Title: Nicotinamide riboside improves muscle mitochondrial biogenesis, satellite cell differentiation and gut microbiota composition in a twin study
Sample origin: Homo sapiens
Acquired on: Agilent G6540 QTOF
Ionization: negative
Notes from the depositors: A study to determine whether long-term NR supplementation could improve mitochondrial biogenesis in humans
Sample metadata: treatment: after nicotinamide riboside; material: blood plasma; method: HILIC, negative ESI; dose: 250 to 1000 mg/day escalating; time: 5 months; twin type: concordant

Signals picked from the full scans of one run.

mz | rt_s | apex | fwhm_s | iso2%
743.167 | 26 | 1.6e4 | 2 | -
679.154 | 26 | 1.5e4 | 2 | -
807.180 | 26 | 1.4e4 | 2 | -
871.193 | 26 | 1.2e4 | 2 | -
509.117 | 26 | 1.1e4 | 2 | -
935.205 | 26 | 9.5e3 | 2 | -
729.184 | 26 | 8.7e3 | 2 | -
999.217 | 26 | 7.5e3 | 2 | -
1063.230 | 26 | 6.6e3 | 2 | -
793.196 | 26 | 6.6e3 | 2 | -
857.207 | 26 | 6.1e3 | 2 | -
827.163 | 26 | 6.1e3 | 2 | -
891.174 | 26 | 6.0e3 | 2 | -
665.172 | 26 | 5.8e3 | 2 | -
955.189 | 26 | 5.3e3 | 2 | -
921.222 | 26 | 5.0e3 | 2 | -
1083.212 | 26 | 3.6e3 | 2 | -
635.126 | 26 | 3.5e3 | 2 | -
615.141 | 26 | 1.4e4 | 2 | -
551.128 | 26 | 8.8e3 | 2 | -
490.996 | 26 | 2.4e3 | 24 | -
350.993 | 26 | 2.1e3 | 22 | -
535.000 | 26 | 1.9e3 | 8 | -
384.996 | 26 | 1.8e3 | 13 | -
566.999 | 26 | 1.8e3 | 7 | -
414.997 | 26 | 1.7e3 | 4 | -
252.991 | 26 | 1.6e3 | 7 | -
607.001 | 26 | 1.4e3 | 26 | -
511.003 | 26 | 1.4e3 | 4 | -
597.000 | 26 | 1.4e3 | 34 | -
763.003 | 26 | 1.4e3 | 40 | -
713.004 | 26 | 1.4e3 | 45 | -
583.256 | 27 | 9.6e4 | 2 | -
244.988 | 27 | 2.7e3 | 7 | -
391.000 | 27 | 2.4e3 | 9 | -
423.002 | 27 | 2.3e3 | 22 | -
418.995 | 27 | 2.2e3 | 13 | -
440.997 | 27 | 2.1e3 | 17 | -
434.996 | 27 | 1.9e3 | 28 | -
522.996 | 27 | 1.9e3 | 23 | -
505.002 | 27 | 1.8e3 | 32 | -
531.002 | 27 | 1.8e3 | 9 | -
546.999 | 27 | 1.7e3 | 33 | -
334.994 | 27 | 1.7e3 | 7 | -
548.999 | 27 | 1.7e3 | 13 | -
300.997 | 27 | 1.7e3 | 7 | -
367.000 | 27 | 1.6e3 | 4 | -
590.998 | 27 | 1.5e3 | 20 | -
515.000 | 27 | 1.5e3 | 33 | -
332.998 | 27 | 1.5e3 | 45 | -
597.002 | 27 | 1.4e3 | 43 | -
579.003 | 27 | 1.4e3 | 10 | -
553.001 | 27 | 1.4e3 | 6 | -
488.995 | 27 | 1.4e3 | 23 | -
561.001 | 27 | 1.4e3 | 22 | -
665.001 | 27 | 1.3e3 | 31 | -
413.000 | 27 | 1.3e3 | 9 | -
773.006 | 27 | 1.3e3 | 9 | -
593.477 | 27 | 1.2e4 | 2 | -
276.993 | 27 | 3.2e3 | 6 | -
162.983 | 27 | 2.9e3 | 5 | -
226.995 | 27 | 2.4e3 | 5 | -
341.002 | 27 | 2.3e3 | 5 | -
262.993 | 27 | 2.0e3 | 7 | -
302.991 | 27 | 2.0e3 | 10 | -
306.999 | 27 | 2.0e3 | 7 | -
259.001 | 27 | 2.0e3 | 7 | -
450.997 | 27 | 2.0e3 | 10 | -
300.994 | 27 | 1.9e3 | 24 | -
400.998 | 27 | 1.9e3 | 5 | -
455.002 | 27 | 1.8e3 | 6 | -
518.994 | 27 | 1.8e3 | 12 | -
637.004 | 27 | 1.8e3 | 9 | -
555.005 | 27 | 1.8e3 | 7 | -
494.995 | 27 | 1.7e3 | 12 | -
336.993 | 27 | 1.7e3 | 8 | -
291.002 | 27 | 1.7e3 | 8 | -
655.005 | 27 | 1.7e3 | 9 | -
344.990 | 27 | 1.7e3 | 25 | -
630.999 | 27 | 1.7e3 | 10 | -
533.000 | 27 | 1.6e3 | 22 | -
512.999 | 27 | 1.6e3 | 12 | -
352.992 | 27 | 1.6e3 | 14 | -
550.999 | 27 | 1.6e3 | 13 | -
432.995 | 27 | 1.6e3 | 28 | -
563.007 | 27 | 1.6e3 | 4 | -
484.996 | 27 | 1.5e3 | 27 | -
402.999 | 27 | 1.5e3 | 7 | -
428.998 | 27 | 1.5e3 | 6 | -
497.000 | 27 | 1.5e3 | 10 | -
673.000 | 27 | 1.5e3 | 12 | -
304.992 | 27 | 1.5e3 | 10 | -
480.999 | 27 | 1.5e3 | 28 | -
506.996 | 27 | 1.5e3 | 26 | -
476.995 | 27 | 1.5e3 | 23 | -
570.999 | 27 | 1.5e3 | 10 | -
479.000 | 27 | 1.4e3 | 6 | -
611.000 | 27 | 1.4e3 | 26 | -
254.990 | 27 | 1.4e3 | 8 | -
569.002 | 27 | 1.4e3 | 12 | -
